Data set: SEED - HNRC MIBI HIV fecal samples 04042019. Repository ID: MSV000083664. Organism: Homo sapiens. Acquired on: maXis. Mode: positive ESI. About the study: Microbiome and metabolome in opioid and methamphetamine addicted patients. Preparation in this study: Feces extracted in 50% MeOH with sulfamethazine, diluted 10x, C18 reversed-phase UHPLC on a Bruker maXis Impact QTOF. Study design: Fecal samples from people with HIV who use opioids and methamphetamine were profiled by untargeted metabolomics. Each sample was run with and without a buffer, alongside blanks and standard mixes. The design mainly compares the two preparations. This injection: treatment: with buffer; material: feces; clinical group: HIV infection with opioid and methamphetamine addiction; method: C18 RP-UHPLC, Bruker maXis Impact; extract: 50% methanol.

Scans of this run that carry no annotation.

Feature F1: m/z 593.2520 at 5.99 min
strong (>30%): 311.1302
medium (5-30%): 142.9411 312.1349
weak (<5%): 120.9582 256.8752 274.8856 313.1288 425.0639 443.0745

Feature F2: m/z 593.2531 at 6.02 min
strong (>30%): 311.1309
medium (5-30%): 142.9404 312.1336
weak (<5%): 133.0878 256.8763 289.1503 313.1346 425.0677 443.0751

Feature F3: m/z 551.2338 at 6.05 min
strong (>30%): 551.2338
medium (5-30%): 89.0608 121.0664 133.0878 165.0932 233.1946 249.1859
weak (<5%): 85.1002 134.0943 147.0816 149.0979 177.1155 205.1608 206.1642 209.1200 277.2185 311.1300 359.2100 431.2865 471.2755 471.3438 532.3699

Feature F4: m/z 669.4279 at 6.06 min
strong (>30%): 669.4274
weak (<5%): 311.1292

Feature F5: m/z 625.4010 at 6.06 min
strong (>30%): 622.0370 625.4005
medium (5-30%): 540.0117 623.0401
weak (<5%): 331.9590 393.9766 413.9811 455.9938 476.0004 477.9966 541.0158 558.0255

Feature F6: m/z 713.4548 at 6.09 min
strong (>30%): 713.4553

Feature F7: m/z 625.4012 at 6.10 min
strong (>30%): 622.0380 625.4013
medium (5-30%): 623.0407
weak (<5%): 393.9772 413.9841 475.9988 477.9957 540.0142 558.0296

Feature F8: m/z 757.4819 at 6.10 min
strong (>30%): 757.4822
weak (<5%): 133.0879

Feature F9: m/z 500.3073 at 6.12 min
strong (>30%): 500.3040
medium (5-30%): 89.0614 133.0883 147.0832 177.1154 191.1104 437.2434 481.2698 497.2951
weak (<5%): 87.0463 102.0694 124.0831 144.0793 173.0994 259.2099 305.1625 349.1894 393.2153 451.2386 495.2649 497.7976 498.2981

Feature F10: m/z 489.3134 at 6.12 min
strong (>30%): 89.0614 133.0884 147.0830 177.1152 305.1618 349.1897 393.2165 437.2428 481.2705
medium (5-30%): 87.0460 144.0795 173.0994 191.1104 221.1423 259.2104 261.1355 350.1942 394.2201 407.2096 438.2470 451.2393 482.2734

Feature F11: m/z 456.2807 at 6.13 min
strong (>30%): 89.0613 133.0885 147.0830 456.2769
medium (5-30%): 102.0699 119.0870 121.0670 124.0828 148.0857 173.0992 177.1147 191.1106 233.0727 259.2109 261.1360 305.1621 393.2172 437.2416 451.2370 453.2681 453.7715 454.2731

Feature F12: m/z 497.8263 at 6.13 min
strong (>30%): 89.0615 133.0885 147.0833 177.1156
medium (5-30%): 80.0559 87.0455 102.0694 124.0830 131.0720 144.0797 149.0991 173.0991 191.1104 259.2104 305.1629 349.1898 393.2170 437.2444 451.2371 481.2705 482.2715 495.2652

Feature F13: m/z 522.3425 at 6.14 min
strong (>30%): 89.0615 133.0884 147.0827 177.1155 437.2440 481.2710 519.3088
medium (5-30%): 87.0454 102.0694 124.0830 144.0793 166.0931 173.0987 191.1103 259.2108 305.1622 349.1891 393.2159 451.2386 495.2648 519.8096 520.3128

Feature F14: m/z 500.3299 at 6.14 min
strong (>30%): 89.0614 133.0884 147.0831 177.1154 437.2439 481.2709 497.2945
medium (5-30%): 87.0455 102.0695 124.0829 144.0795 173.0992 191.1107 259.2107 305.1629 349.1890 393.2146 451.2363 465.2543 495.2641 497.7971 498.2991

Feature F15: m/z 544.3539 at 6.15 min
strong (>30%): 89.0615 133.0883 177.1154 481.2704 525.2968 541.3218
medium (5-30%): 87.0463 102.0694 124.0831 144.0797 147.0832 166.0939 191.1104 259.2101 349.1894 393.2165 437.2450 495.2644 526.2999 539.2928 541.8251 542.3232

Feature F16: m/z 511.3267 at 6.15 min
strong (>30%): 89.0616 133.0884 147.0835 177.1151 349.1884 393.2169 437.2427 481.2690
medium (5-30%): 87.0452 124.0834 144.0796 166.0932 173.0993 191.1100 221.1427 259.2123 261.1355 305.1615 451.2404 482.2725 495.2649 496.2698

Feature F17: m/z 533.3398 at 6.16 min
strong (>30%): 89.0614 133.0883 177.1157 393.2174 437.2432 481.2700 525.2974
medium (5-30%): 87.0457 102.0694 124.0830 144.0791 147.0829 166.0934 191.1099 221.1426 259.2106 305.1628 349.1892 451.2387 482.2755 495.2628 526.3011

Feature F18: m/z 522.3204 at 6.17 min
strong (>30%): 522.3167
medium (5-30%): 89.0614 133.0882
weak (<5%): 87.0460 102.0691 124.0829 144.0796 147.0833 166.0932 173.0994 177.1153 188.1059 191.1095 305.1628 349.1889 393.2167 437.2428 481.2698 495.2644 519.3081 519.8105 520.3115

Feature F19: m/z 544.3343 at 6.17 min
strong (>30%): 544.3303
medium (5-30%): 89.0614 133.0882
weak (<5%): 90.0569 102.0690 124.0830 144.0795 147.0833 166.0928 177.1153 221.1415 272.2267 305.1624 349.1898 393.2156 437.2433 481.2699 495.2644 525.2968 539.2913 541.3206 541.8266

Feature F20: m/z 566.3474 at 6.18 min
strong (>30%): 566.3438
medium (5-30%): 89.0613 133.0882 177.1154 294.2087
weak (<5%): 102.0690 144.0795 147.0837 166.0932 188.1063 221.1425 259.2113 295.2130 349.1889 393.2165 437.2421 481.2690 525.2955 539.2912 563.3361 563.8361 564.3389

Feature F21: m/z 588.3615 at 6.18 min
strong (>30%): 588.3574
medium (5-30%): 89.0613 133.0883 316.1914
weak (<5%): 144.0792 147.0824 166.0927 177.1156 188.1066 221.1423 317.1945 349.1880 393.2160 437.2430 481.2720 525.2968 539.2914 569.3220 570.3277 583.3189 585.3492 585.8481

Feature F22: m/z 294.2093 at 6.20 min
strong (>30%): 294.2083
medium (5-30%): 112.0393 266.1842 267.1869 284.1945 285.1968
weak (<5%): 81.9971 96.9957 128.0050 151.0096 223.1406 242.1534 270.1779

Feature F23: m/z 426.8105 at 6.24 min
strong (>30%): 90.0566 266.1848 284.1957 310.1742 328.1854
medium (5-30%): 223.1424 225.1576 241.1527 259.1645 267.1881 272.2276 285.1982 302.2070 311.1788 329.1896 346.1958 399.2242
weak (<5%): 95.0882 243.1669 264.1697 286.2015 303.2092

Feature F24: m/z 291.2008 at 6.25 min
strong (>30%): 241.1515 266.1841 284.1941
medium (5-30%): 81.9978 97.9960 109.9929 112.0388 128.0051 142.9914 146.0147 217.0545 223.1402 225.1545 242.1576 243.1685 254.2194 259.1612 261.1794 264.1685 267.1859 285.1996 286.1962

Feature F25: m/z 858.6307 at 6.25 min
strong (>30%): 316.1919
medium (5-30%): 317.1950
weak (<5%): 758.4872

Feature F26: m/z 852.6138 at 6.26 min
strong (>30%): 316.1921 581.3939 582.3963 757.4843
medium (5-30%): 310.1749 328.1856 399.2234 537.4030 583.3989 758.4865
weak (<5%): 272.2259 311.1781 329.1884 493.4117 511.4235 599.4034 752.5273 753.5288 759.4899

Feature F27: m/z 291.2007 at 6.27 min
strong (>30%): 266.1839 284.1943
medium (5-30%): 81.9983 109.9900 112.0387 128.0033 142.9906 144.0364 146.0150 217.0545 223.1395 224.1414 225.1559 239.1363 241.1535 243.1685 254.2183 259.1628 264.1696 267.1877 282.1785 285.1966

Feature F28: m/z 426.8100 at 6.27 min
strong (>30%): 90.0562 266.1837 284.1948 310.1737 328.1853
medium (5-30%): 223.1411 225.1561 241.1514 243.1660 254.2140 259.1644 267.1855 272.2282 285.1988 302.2055 303.2044 311.1790 329.1866 346.1962 399.2237
weak (<5%): 183.1783 282.1771

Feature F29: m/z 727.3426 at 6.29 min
strong (>30%): 727.3422
weak (<5%): 133.0879 165.0930 233.1957 277.2192 313.2794 607.3910 625.4030 626.4091 627.4055

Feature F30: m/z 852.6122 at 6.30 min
strong (>30%): 316.1912 581.3923 582.3976
medium (5-30%): 310.1749 328.1853 399.2246 537.4033 583.4012 757.4825 758.4857
weak (<5%): 254.2155 272.2259 311.1793 329.1892 493.4130 599.4045

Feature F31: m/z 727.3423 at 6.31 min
strong (>30%): 727.3420
weak (<5%): 89.0603 121.0668 133.0889 147.0815 165.0936 177.1129 233.1955 265.1669 277.2213 313.2750 314.2799 347.1292 364.0424 435.2741 607.3870 625.4028 626.4001 627.4067 628.4026 647.4391

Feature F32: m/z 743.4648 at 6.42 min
strong (>30%): 743.4645
weak (<5%): 264.2070 740.4374 741.4456

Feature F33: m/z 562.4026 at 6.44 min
strong (>30%): 89.0615 133.0873 147.0817 165.0915 209.1239 219.1777 221.1421 263.2043 529.3172

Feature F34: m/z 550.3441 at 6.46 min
strong (>30%): 550.3408
medium (5-30%): 535.3273
weak (<5%): 120.9891 495.1508

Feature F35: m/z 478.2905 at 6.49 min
strong (>30%): 478.2897
medium (5-30%): 133.0883 475.2808
weak (<5%): 89.0626 121.0659 155.0705 165.0937 171.0648 199.1009 200.1042 233.1950 271.1559 287.1523 339.2912 363.1834 407.2102 408.2101 419.2292 422.2363 437.1966 451.2368 475.7834

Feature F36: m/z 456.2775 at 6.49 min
strong (>30%): 456.2766
medium (5-30%): 453.2678 453.7723
weak (<5%): 89.0622 91.0571 121.0659 122.0683 133.0895 165.0935 177.1141 189.0450 233.1930 271.1589 277.2199 287.1530 331.1784 363.1835 375.2077 407.2089 419.2349 451.2346 454.2693

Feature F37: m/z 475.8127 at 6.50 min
strong (>30%): 89.0617 121.0670 133.0884 147.0830 165.0942 177.1155 233.1940 277.2210 407.2101 451.2386
medium (5-30%): 93.0716 102.0693 135.0829 144.0791 149.0984 199.0966 234.1991 271.1554 287.1503 331.1783 363.1840 452.2446

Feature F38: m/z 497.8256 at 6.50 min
strong (>30%): 89.0614 121.0668 133.0883 147.0828 165.0936 177.1152 233.1934 277.2207
medium (5-30%): 87.0451 93.0715 102.0694 124.0825 144.0793 149.0980 155.1019 166.0944 209.1207 234.1974 363.1830 407.2109 451.2372 495.2658

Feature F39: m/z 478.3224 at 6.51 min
strong (>30%): 89.0618 121.0676 133.0890 233.1955
medium (5-30%): 73.0302 80.0564 87.0465 91.0564 93.0723 102.0700 103.0564 122.0710 124.0837 147.0839 149.1000 165.0948 177.1166 234.1989 277.2224 475.2846 475.7865 476.2879

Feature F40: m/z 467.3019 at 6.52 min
strong (>30%): 89.0620 121.0679 133.0891 233.1958
medium (5-30%): 80.0561 87.0463 91.0565 93.0721 102.0701 119.0872 122.0710 124.0840 147.0840 149.1000 165.0950 177.1167 234.1984 277.2220 363.1856 407.2136 408.2170 451.2408

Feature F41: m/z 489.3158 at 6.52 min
strong (>30%): 89.0617 121.0677 133.0893 165.0949 233.1954
medium (5-30%): 73.0304 80.0565 87.0461 93.0723 102.0706 119.0522 122.0715 124.0838 135.0842 147.0839 177.1171 234.1998 277.2224 363.1859 407.2143 451.2404 452.2455

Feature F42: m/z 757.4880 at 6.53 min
strong (>30%): 757.4883
weak (<5%): 409.2445

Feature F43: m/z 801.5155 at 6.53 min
strong (>30%): 801.5156
weak (<5%): 798.5638

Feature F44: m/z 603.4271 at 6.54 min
strong (>30%): 89.0625 121.0684 133.0899 165.0959 233.1970 277.2245
medium (5-30%): 87.0467 134.0934 147.0847 149.1005 163.1166 177.1180 209.1234 234.2005 259.2133 278.2280 321.2513
weak (<5%): 131.0743 135.0847 166.0993 191.1122 491.2987

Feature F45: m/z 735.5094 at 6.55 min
strong (>30%): 89.0624 133.0899 177.1176 233.1971 277.2245
medium (5-30%): 87.0468 121.0683 131.0741 134.0934 147.0848 149.1005 165.0960 175.1021 191.1120 209.1234 221.1447 234.2002 259.2133 278.2281 303.2402 321.2518 735.5090

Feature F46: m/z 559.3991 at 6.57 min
strong (>30%): 89.0622 121.0682 133.0896 165.0957 233.1966 277.2240
medium (5-30%): 147.0845 149.1003 163.1164 177.1178 209.1229 234.2000 278.2275 447.2702
weak (<5%): 87.0466 122.0715 134.0931 135.0844 166.0989 191.1117 259.2126 321.2509

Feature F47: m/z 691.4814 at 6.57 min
strong (>30%): 89.0623 133.0897 177.1173 233.1967 277.2242
medium (5-30%): 87.0466 121.0682 131.0740 134.0930 147.0846 149.1002 163.1165 165.0957 175.1019 191.1120 209.1230 221.1446 234.2002 259.2129 278.2275 321.2512
weak (<5%): 193.1278

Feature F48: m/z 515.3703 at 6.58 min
strong (>30%): 89.0621 121.0678 133.0894 147.0842 165.0953 233.1961 277.2233
medium (5-30%): 122.0714 135.0840 149.0997 163.1159 177.1186 209.1224 234.1996 278.2268 403.2422
weak (<5%): 93.0724 119.0519 119.0884 148.0876 159.1208 166.0983

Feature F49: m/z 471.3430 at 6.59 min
strong (>30%): 89.0620 121.0679 133.0894 147.0842 165.0953 233.1961 277.2234
medium (5-30%): 93.0724 119.0884 122.0716 135.0840 148.0876 149.1000 150.0715 163.1159 166.0986 177.1211 209.1223 234.1993 278.2268 359.2146
weak (<5%): 119.0521

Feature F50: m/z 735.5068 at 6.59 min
strong (>30%): 89.0621 133.0892 177.1168 233.1960 277.2233
medium (5-30%): 87.0464 121.0678 131.0736 134.0928 147.0842 149.0999 165.0952 175.1013 191.1114 209.1224 221.1439 234.1993 259.2123 275.2439 278.2270 321.2502 735.5060

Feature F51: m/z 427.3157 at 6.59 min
strong (>30%): 121.0678 165.0953 233.1959
medium (5-30%): 89.0620 93.0723 122.0709 133.0891 135.0843 147.0840 149.0993 166.0984 177.1297 209.1225 234.1995 277.2227 278.2273 315.1877
weak (<5%): 91.0566 119.0520 119.0881 150.0715 163.1162

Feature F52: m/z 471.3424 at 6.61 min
strong (>30%): 89.0619 121.0677 133.0892 147.0840 165.0952 233.1958 277.2227
medium (5-30%): 93.0720 119.0881 122.0709 135.0838 149.0996 163.1156 166.0987 177.1204 209.1223 234.1989 278.2263 359.2144
weak (<5%): 148.0876 150.0713 159.1205

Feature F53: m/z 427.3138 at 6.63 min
strong (>30%): 121.0672 165.0945 233.1946
medium (5-30%): 89.0617 93.0720 122.0705 133.0886 147.0834 149.0989 166.0981 177.1287 209.1215 234.1984 277.2216 278.2255 315.1865
weak (<5%): 91.0561 119.0519 119.0880 135.0835 150.0705 163.1151

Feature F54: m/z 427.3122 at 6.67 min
strong (>30%): 121.0668 165.0939 233.1947
medium (5-30%): 89.0615 91.0564 93.0714 119.0504 122.0708 133.0879 135.0830 147.0825 149.0981 163.1147 166.0969 209.1210 277.2212 315.1844
weak (<5%): 119.0878 150.0695 177.1173 177.1278 234.1945

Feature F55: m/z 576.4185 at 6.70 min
strong (>30%): 89.0611 121.0668 133.0878 165.0934 177.1156 233.1934 277.2202 559.3909
medium (5-30%): 135.0830 147.0827 149.0981 163.1143 166.0974 209.1202 221.1425 234.1964 278.2236 321.2467 447.2651 448.2686 560.3960 576.4201

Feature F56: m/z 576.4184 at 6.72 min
strong (>30%): 89.0609 121.0666 133.0876 165.0935 177.1153 233.1936 277.2205 559.3912
medium (5-30%): 135.0821 147.0826 149.0984 163.1142 209.1198 221.1418 234.1979 259.2094 278.2235 321.2471 447.2650 448.2665 560.3954 576.4166

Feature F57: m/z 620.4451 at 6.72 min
strong (>30%): 89.0611 121.0663 133.0878 165.0934 177.1158 233.1931 277.2208 540.0131 603.4188
medium (5-30%): 135.0832 147.0824 149.0984 209.1205 221.1417 234.1969 278.2231 321.2463 477.9950 491.2914 558.0241 604.4217 620.4448

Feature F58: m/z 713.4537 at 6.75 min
strong (>30%): 713.4542
weak (<5%): 133.0873 710.5016

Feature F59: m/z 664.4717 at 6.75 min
strong (>30%): 89.0612 133.0875 165.0931 177.1152 233.1926 277.2204 647.4435 664.4715
medium (5-30%): 121.0666 134.0921 147.0827 149.0974 163.1141 175.0988 191.1099 209.1199 221.1432 234.1990 259.2097 278.2246 321.2477 648.4491

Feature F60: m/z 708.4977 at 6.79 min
strong (>30%): 89.0608 133.0875 177.1136 233.1930 277.2203 708.4987
medium (5-30%): 87.0456 121.0660 131.0713 147.0824 165.0927 167.1088 175.0984 209.1212 221.1410 234.1954 259.2098 278.2228 321.2444 579.3362 691.4667 692.4711

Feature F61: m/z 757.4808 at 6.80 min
strong (>30%): 757.4808
medium (5-30%): 359.2990 360.3018
weak (<5%): 89.0617 149.1338 163.1516 169.1238 177.1667 195.1402 205.1613 209.1560 249.1884 277.2181 323.2767 324.2820 341.2894 342.2892 361.3045 754.5306

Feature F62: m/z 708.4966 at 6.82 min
strong (>30%): 89.0608 133.0881 165.0939 177.1150 233.1932 277.2204 708.4950
medium (5-30%): 87.0452 121.0667 131.0726 147.0823 175.0996 191.1087 221.1404 234.1947 247.2091 278.2209 291.2372 321.2442 691.4747 692.4763 705.4308

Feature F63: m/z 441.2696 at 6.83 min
strong (>30%): 121.0679 315.1885 441.2696
medium (5-30%): 89.0593 133.0882 147.0806 165.0947 177.1274 215.0918 233.0762 233.1915 239.1342 243.1249 247.2104 257.1444 271.1581 275.1555 277.2203 438.2602 438.7694
